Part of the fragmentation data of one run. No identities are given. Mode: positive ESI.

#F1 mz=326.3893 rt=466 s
161.0747, int 134;
184.2132, int 354;
186.2273, int 1992;
187.2296, int 387;
215.0327, int 144;
277.1010, int 134;
326.3900, int 10000

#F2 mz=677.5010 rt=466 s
337.1164, int 2639;
338.1193, int 358;
365.1483, int 4685;
366.1513, int 944;
367.1554, int 161;
675.4440, int 146;
677.5016, int 10000

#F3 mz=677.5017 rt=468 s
337.1161, int 2939;
338.1188, int 385;
365.1483, int 8159;
366.1521, int 1209;
677.5031, int 10000

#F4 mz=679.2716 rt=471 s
337.1160, int 4744;
338.1185, int 861;
365.1478, int 10000;
366.1508, int 2235;
367.1539, int 284;
677.5016, int 7847

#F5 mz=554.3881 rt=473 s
249.1023, int 123;
389.2649, int 125;
551.3118, int 139;
551.3868, int 520;
551.8762, int 256;
552.3811, int 224;
554.3878, int 10000

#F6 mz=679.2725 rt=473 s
243.1059, int 201;
337.1157, int 4519;
338.1172, int 983;
365.1472, int 10000;
366.1516, int 2480;
367.1522, int 265;
677.5007, int 9595

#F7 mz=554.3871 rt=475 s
117.0941, int 204;
133.0911, int 171;
337.1166, int 151;
389.2609, int 150;
551.3812, int 425;
551.8809, int 222;
552.3816, int 166;
554.3885, int 10000

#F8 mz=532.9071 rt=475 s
87.0440, int 607;
99.0791, int 426;
115.0777, int 724;
117.0950, int 543;
157.1283, int 490;
175.1373, int 442;
529.3859, int 548;
530.3859, int 495;
531.4012, int 10000

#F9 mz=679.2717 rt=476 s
337.1155, int 4805;
338.1183, int 971;
365.1475, int 10000;
366.1497, int 2213;
367.1552, int 218;
677.5013, int 4338

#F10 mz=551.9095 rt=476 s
117.0939, int 542;
133.0905, int 635;
337.1159, int 676;
548.8792, int 577;
549.3920, int 10000;
550.3925, int 3196

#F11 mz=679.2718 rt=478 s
337.1148, int 5322;
338.1176, int 978;
365.1478, int 10000;
366.1515, int 2236;
367.1527, int 450;
677.5016, int 7549

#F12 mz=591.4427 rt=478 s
393.3602, int 233;
411.3755, int 10000;
412.3782, int 2793;
413.3833, int 397;
429.3878, int 370;
589.3582, int 217;
589.4454, int 6240

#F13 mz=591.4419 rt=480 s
411.3748, int 5693;
412.3780, int 2113;
413.3881, int 206;
429.3826, int 298;
589.3237, int 259;
589.4446, int 10000;
591.4488, int 624

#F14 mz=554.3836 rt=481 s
337.1161, int 493;
551.3115, int 553;
551.3921, int 901;
551.6516, int 547;
554.3864, int 10000

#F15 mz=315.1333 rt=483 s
105.0354, int 3843;
106.0387, int 493;
149.0640, int 10000;
150.0692, int 1354

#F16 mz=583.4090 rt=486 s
117.0920, int 155;
133.0927, int 139;
267.1647, int 127;
580.3935, int 407;
581.3115, int 217;
581.3804, int 142;
583.4086, int 10000

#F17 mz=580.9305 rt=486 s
115.0758, int 2415;
117.0943, int 10000;
157.1087, int 3188;
331.2191, int 2477;
337.1131, int 2756;
563.3760, int 2571;
578.3900, int 2664;
579.3639, int 5913

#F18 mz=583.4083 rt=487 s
117.0966, int 114;
175.1379, int 212;
267.1634, int 148;
365.1416, int 97;
580.3994, int 188;
581.3157, int 110;
581.3629, int 112;
581.4043, int 97;
583.4084, int 10000

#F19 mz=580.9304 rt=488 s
117.0943, int 5258;
157.1083, int 5519;
337.1138, int 5322;
389.2576, int 5584;
505.3576, int 7206;
577.3917, int 5906;
578.3595, int 5777;
579.3749, int 10000

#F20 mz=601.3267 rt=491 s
177.0318, int 247;
179.0729, int 812;
197.0828, int 164;
213.0347, int 108;
259.0434, int 1274;
315.1058, int 3042;
316.1113, int 478;
365.1440, int 245;
427.1953, int 129;
443.1931, int 317;
445.2084, int 146;
471.1885, int 815;
472.1940, int 233;
499.2589, int 1011;
500.2614, int 268;
501.2715, int 371;
502.2760, int 143;
527.2540, int 1470;
528.2571, int 454;
545.2620, int 1464;
546.2662, int 444;
601.3273, int 10000

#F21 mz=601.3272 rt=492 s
177.0336, int 264;
179.0731, int 1250;
197.0833, int 132;
213.0350, int 137;
259.0418, int 1494;
260.0456, int 141;
315.1060, int 4036;
316.1100, int 519;
365.1482, int 175;
427.1981, int 184;
443.1926, int 471;
445.2076, int 177;
471.1888, int 992;
472.1907, int 188;
499.2569, int 984;
500.2619, int 280;
501.2735, int 495;
527.2520, int 1677;
528.2541, int 385;
545.2626, int 1689;
546.2657, int 404;
601.3272, int 10000

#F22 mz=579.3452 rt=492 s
152.9982, int 732;
162.9834, int 789;
180.9944, int 4460;
191.0173, int 262;
199.0047, int 859;
216.9948, int 656;
219.0117, int 956;
235.0071, int 3579;
237.0590, int 887;
244.9908, int 1813;
245.9961, int 288;
263.0027, int 10000;
264.0062, int 1125;
275.0764, int 375;
281.0115, int 363;
291.0712, int 366;
293.1249, int 334;
319.0674, int 1493;
337.0756, int 331;
375.1300, int 543;
393.1425, int 477;
449.2072, int 835

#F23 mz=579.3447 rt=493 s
145.0097, int 313;
152.9986, int 731;
162.9828, int 786;
180.9946, int 4438;
191.0167, int 338;
199.0058, int 1035;
216.9953, int 698;
219.0108, int 829;
235.0069, int 3823;
236.0105, int 388;
237.0591, int 814;
244.9912, int 2094;
263.0025, int 10000;
264.0058, int 931;
281.0142, int 477;
291.0724, int 412;
293.1223, int 319;
319.0672, int 1543;
337.0792, int 328;
375.1310, int 523;
393.1408, int 535;
449.2066, int 653

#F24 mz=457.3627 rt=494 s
127.0433, int 512;
153.0188, int 311;
199.0290, int 1923;
421.3647, int 301;
455.3617, int 328;
457.3621, int 10000

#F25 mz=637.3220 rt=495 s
147.1211, int 786;
239.0547, int 511;
325.2086, int 216;
337.0334, int 2627;
338.0377, int 295;
393.0980, int 3386;
394.1023, int 639;
469.1292, int 629;
525.1951, int 2817;
526.2007, int 853;
581.2582, int 10000;
582.2618, int 3501;
583.2642, int 584;
637.3219, int 3933

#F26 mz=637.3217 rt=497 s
147.1207, int 768;
239.0534, int 568;
295.1201, int 271;
325.2094, int 215;
337.0338, int 3306;
338.0377, int 406;
393.0982, int 4043;
394.1000, int 738;
469.1313, int 516;
525.1943, int 3430;
526.1982, int 1105;
581.2575, int 10000;
582.2610, int 3276;
583.2632, int 573;
637.3220, int 3806

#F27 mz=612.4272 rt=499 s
117.0944, int 136;
175.1401, int 148;
180.9954, int 294;
267.1655, int 109;
269.1462, int 191;
283.2656, int 114;
315.1064, int 252;
333.1216, int 103;
351.1511, int 106;
487.1813, int 171;
505.3507, int 136;
609.4218, int 217;
610.3688, int 107;
612.4288, int 10000

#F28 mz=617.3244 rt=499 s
179.0720, int 507;
259.0413, int 1641;
269.1431, int 1587;
275.0338, int 787;
315.1054, int 2338;
351.9730, int 548;
389.1832, int 1240;
393.9823, int 1101;
413.9871, int 827;
415.9880, int 553;
456.0002, int 643;
476.0041, int 1212;
478.0037, int 1975;
487.1869, int 776;
540.0199, int 4346;
543.2449, int 659;
558.0328, int 1139;
561.2604, int 1163;
613.9353, int 1545;
614.4395, int 960;
615.4501, int 580;
617.3220, int 10000

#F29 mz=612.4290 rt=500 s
99.0800, int 76;
117.0914, int 136;
175.1376, int 141;
180.9949, int 72;
233.1843, int 78;
269.1426, int 173;
283.2715, int 137;
313.1976, int 70;
315.1051, int 204;
331.0993, int 79;
389.1770, int 75;
389.2654, int 129;
409.1395, int 93;
505.3510, int 72;
561.2678, int 95;
609.3461, int 215;
609.4136, int 190;
609.9224, int 95;
610.3543, int 74;
612.4289, int 10000

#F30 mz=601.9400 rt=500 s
117.0931, int 664;
177.0338, int 732;
179.0726, int 2945;
259.0409, int 3738;
260.0432, int 481;
315.1050, int 10000;
316.1094, int 941;
365.1439, int 970;
389.2617, int 487;
427.1960, int 422;
443.1933, int 893;
445.2098, int 483;
471.1880, int 2225;
472.1922, int 719;
499.2554, int 2503;
500.2607, int 655;
501.2702, int 1323;
505.3516, int 432;
527.2497, int 3741;
528.2542, int 1033;
545.2612, int 3523;
546.2656, int 1166

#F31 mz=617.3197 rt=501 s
177.0343, int 588;
179.0735, int 1132;
259.0414, int 879;
269.1422, int 2379;
275.0358, int 598;
315.1048, int 2773;
316.1074, int 545;
331.1040, int 879;
389.1806, int 1285;
393.9791, int 912;
413.9877, int 601;
415.9863, int 637;
455.9982, int 687;
476.0088, int 1091;
478.0012, int 1704;
540.0212, int 4592;
543.2458, int 513;
558.0292, int 1879;
561.2573, int 1129;
613.9296, int 1550;
614.4413, int 1126;
617.3204, int 10000

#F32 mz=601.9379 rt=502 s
117.0950, int 1823;
175.1378, int 1374;
179.0724, int 3302;
233.1848, int 802;
259.0412, int 3310;
261.1172, int 1148;
313.2065, int 888;
315.1050, int 10000;
316.1070, int 2462;
331.2147, int 888;
365.1473, int 3532;
389.2608, int 2127;
447.3027, int 2427;
471.1917, int 1705;
499.2527, int 2930;
501.2706, int 1647;
505.3488, int 1583;
527.2538, int 3983;
528.2566, int 1002;
545.2614, int 3977;
546.2667, int 1202;
563.3884, int 1496

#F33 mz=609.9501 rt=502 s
117.0919, int 10000;
175.1343, int 5426;
180.9930, int 4497;
389.2625, int 5352;
505.3485, int 4014;
607.4276, int 4014;
608.4031, int 3308

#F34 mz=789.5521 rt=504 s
309.2854, int 173;
310.2942, int 217;
337.1077, int 213;
445.2465, int 358;
475.3268, int 219;
476.3096, int 215;
551.3339, int 324;
552.3380, int 187;
787.4780, int 282;
789.5521, int 10000

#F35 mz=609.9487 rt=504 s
175.1285, int 5176;
447.3033, int 4131;
563.3919, int 6782;
606.4058, int 8564;
606.9102, int 10000;
607.4118, int 6089;
607.9081, int 4260;
608.4174, int 4827

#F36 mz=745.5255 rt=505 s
309.2913, int 95;
310.2887, int 217;
743.5232, int 162;
745.5247, int 10000

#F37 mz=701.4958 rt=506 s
309.2817, int 88;
310.2885, int 88;
365.1467, int 230;
699.4692, int 114;
701.4974, int 10000

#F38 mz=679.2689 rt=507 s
309.2878, int 1281;
337.1139, int 4697;
338.1138, int 826;
365.1452, int 10000;
366.1490, int 2469

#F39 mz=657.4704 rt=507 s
309.2986, int 87;
337.1117, int 67;
338.1160, int 106;
365.1555, int 120;
612.4312, int 69;
657.4702, int 10000

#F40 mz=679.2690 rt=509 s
309.2863, int 373;
337.1133, int 4885;
338.1154, int 798;
365.1450, int 10000;
366.1490, int 2135;
367.1473, int 405

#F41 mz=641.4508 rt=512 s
117.0940, int 266;
175.1397, int 133;
325.2073, int 782;
337.1120, int 504;
338.1168, int 170;
389.2575, int 125;
429.2945, int 132;
639.4166, int 224;
641.4484, int 10000

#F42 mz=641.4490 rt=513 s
117.0915, int 137;
305.1722, int 69;
325.2082, int 308;
337.1140, int 282;
338.1139, int 127;
390.2648, int 57;
447.3030, int 103;
505.3498, int 94;
506.3510, int 59;
563.3873, int 58;
621.4329, int 120;
638.9476, int 91;
639.3981, int 134;
641.4478, int 10000

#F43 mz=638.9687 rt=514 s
117.0937, int 4634;
175.1349, int 2534;
186.1252, int 1862;
309.2881, int 5107;
313.2083, int 2336;
325.2041, int 10000;
326.2120, int 1802;
337.0326, int 1624;
337.1169, int 4119;
389.2598, int 2040;
447.3036, int 3525;
505.3515, int 2416

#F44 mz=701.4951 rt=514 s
117.0920, int 499;
145.1037, int 493;
337.1100, int 597;
365.1472, int 1175;
698.4330, int 499;
699.4058, int 469;
699.4725, int 651;
699.9599, int 499;
701.4940, int 10000

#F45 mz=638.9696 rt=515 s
117.0913, int 3728;
175.1375, int 3831;
309.2899, int 4138;
313.2058, int 2827;
325.2043, int 10000;
326.2080, int 2700;
337.1121, int 8198;
338.1129, int 3394;
389.2620, int 4551;
390.2724, int 2211;
447.3015, int 3650;
448.3064, int 3855;
505.3589, int 3418;
563.3765, int 2776;
581.2914, int 1953;
621.4453, int 3677;
637.3712, int 1953

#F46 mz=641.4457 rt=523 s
325.2085, int 1540;
337.1105, int 1068;
338.1178, int 364;
639.3888, int 303;
639.4414, int 664;
641.4490, int 10000

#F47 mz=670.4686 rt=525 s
117.0912, int 109;
157.1047, int 107;
175.1385, int 72;
186.1216, int 91;
325.2090, int 188;
365.1432, int 152;
389.2642, int 148;
447.3028, int 128;
505.3487, int 77;
621.4156, int 104;
667.4111, int 209;
667.5317, int 191;
668.4221, int 116;
670.4674, int 10000

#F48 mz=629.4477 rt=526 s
115.0761, int 1355;
173.1194, int 369;
311.1901, int 418;
387.2430, int 349;
445.2900, int 495;
603.4243, int 676;
603.9218, int 338;
626.4233, int 10000;
626.9257, int 6953;
627.4299, int 3066;
627.9304, int 1285

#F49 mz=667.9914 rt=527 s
81.0328, int 2654;
117.0927, int 8911;
175.1357, int 5815;
186.1265, int 8130;
233.1810, int 5376;
313.2056, int 3843;
325.2057, int 6836;
331.2169, int 2856;
365.1471, int 7246;
371.2554, int 2891;
389.2594, int 10000;
445.2871, int 2688;
447.3022, int 4387;
505.3438, int 5645;
563.3935, int 7075;
621.4415, int 3367;
665.4532, int 3264

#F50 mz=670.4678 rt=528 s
117.0935, int 133;
175.1370, int 110;
233.1807, int 62;
313.2047, int 67;
325.2037, int 72;
331.2208, int 81;
365.1435, int 92;
389.2604, int 98;
390.2719, int 55;
407.2150, int 163;
447.3020, int 179;
505.3458, int 73;
506.3479, int 54;
563.3901, int 109;
621.4314, int 76;
667.4196, int 126;
667.5269, int 65;
668.4348, int 70;
670.4686, int 10000

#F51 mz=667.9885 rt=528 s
117.0902, int 3921;
175.1388, int 9390;
186.1306, int 5576;
233.1826, int 3057;
313.2061, int 5181;
325.2083, int 3057;
337.1109, int 3562;
365.1489, int 4497;
387.2532, int 2986;
389.2613, int 10000;
390.2701, int 3167;
407.2173, int 3274;
429.2919, int 3345;
447.3022, int 8560;
505.3441, int 9102;
563.3827, int 5254;
621.4280, int 6333;
665.4821, int 3418

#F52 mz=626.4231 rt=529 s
415.9784, int 232;
478.9973, int 212;
540.0202, int 284;
541.0185, int 901;
559.0305, int 411;
603.4225, int 242;
622.0334, int 424;
623.0429, int 10000;
623.3784, int 444;
624.0477, int 2883;
624.4005, int 222;
626.4248, int 4910

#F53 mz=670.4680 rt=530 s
117.0931, int 144;
157.1067, int 52;
175.1374, int 79;
186.1292, int 68;
313.2189, int 73;
365.1478, int 111;
389.2582, int 211;
407.2149, int 227;
447.3036, int 110;
505.3443, int 98;
563.3871, int 90;
617.3174, int 60;
621.4313, int 69;
667.4214, int 221;
667.5058, int 73;
670.4684, int 10000

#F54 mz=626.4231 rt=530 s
478.0002, int 244;
479.0046, int 529;
540.0195, int 218;
541.0210, int 731;
542.0184, int 201;
559.0298, int 411;
622.0338, int 346;
622.9321, int 324;
623.0436, int 10000;
623.3416, int 287;
623.3976, int 307;
623.4278, int 341;
624.0468, int 2910;
626.4228, int 3015

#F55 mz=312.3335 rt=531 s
88.0749, int 858;
105.0337, int 1368;
149.0623, int 3911;
150.0679, int 189;
312.3333, int 10000

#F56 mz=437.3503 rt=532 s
159.1215, int 148;
175.1530, int 191;
213.1334, int 166;
285.2278, int 150;
419.3360, int 206;
420.3413, int 200;
437.3496, int 10000

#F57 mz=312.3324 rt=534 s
88.0763, int 791;
105.0345, int 1857;
135.0833, int 621;
141.9858, int 533;
149.0620, int 10000;
150.0657, int 603;
310.3203, int 515;
312.3334, int 8618

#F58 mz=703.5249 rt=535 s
87.0429, int 453;
115.0770, int 786;
117.0913, int 1271;
137.1080, int 443;
157.1264, int 630;
175.1367, int 741;
233.1801, int 832;
338.1260, int 383;
365.1427, int 7935;
366.1474, int 1785;
699.4869, int 721;
699.9908, int 10000;
700.4926, int 8892;
700.9886, int 3447;
701.5084, int 1583

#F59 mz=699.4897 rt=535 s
115.0746, int 219;
117.0940, int 202;
157.1255, int 155;
175.1382, int 166;
233.1801, int 235;
311.3051, int 219;
337.1116, int 272;
384.3343, int 153;
447.3048, int 140;
459.3340, int 226;
460.3369, int 164;
679.4771, int 161;
697.4504, int 182;
699.4871, int 10000

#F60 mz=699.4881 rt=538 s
99.0804, int 94;
108.0869, int 82;
115.0764, int 138;
117.0939, int 207;
157.1037, int 74;
157.1212, int 78;
175.1372, int 176;
186.1255, int 156;
233.1783, int 71;
331.2188, int 78;
337.1107, int 103;
389.2574, int 164;
447.2998, int 127;
448.3039, int 72;
505.3448, int 93;
563.3929, int 151;
564.3902, int 100;
621.4262, int 114;
679.4698, int 112;
680.4767, int 70;
697.4665, int 85;
699.4874, int 10000

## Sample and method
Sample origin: Homo sapiens
Instrument: maXis
Preparation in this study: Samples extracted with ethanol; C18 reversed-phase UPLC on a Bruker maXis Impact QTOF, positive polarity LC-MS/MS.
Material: skin swab
Method: C18 RP-UPLC maXis Impact positive mode
Clinical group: healthy late preterm infant
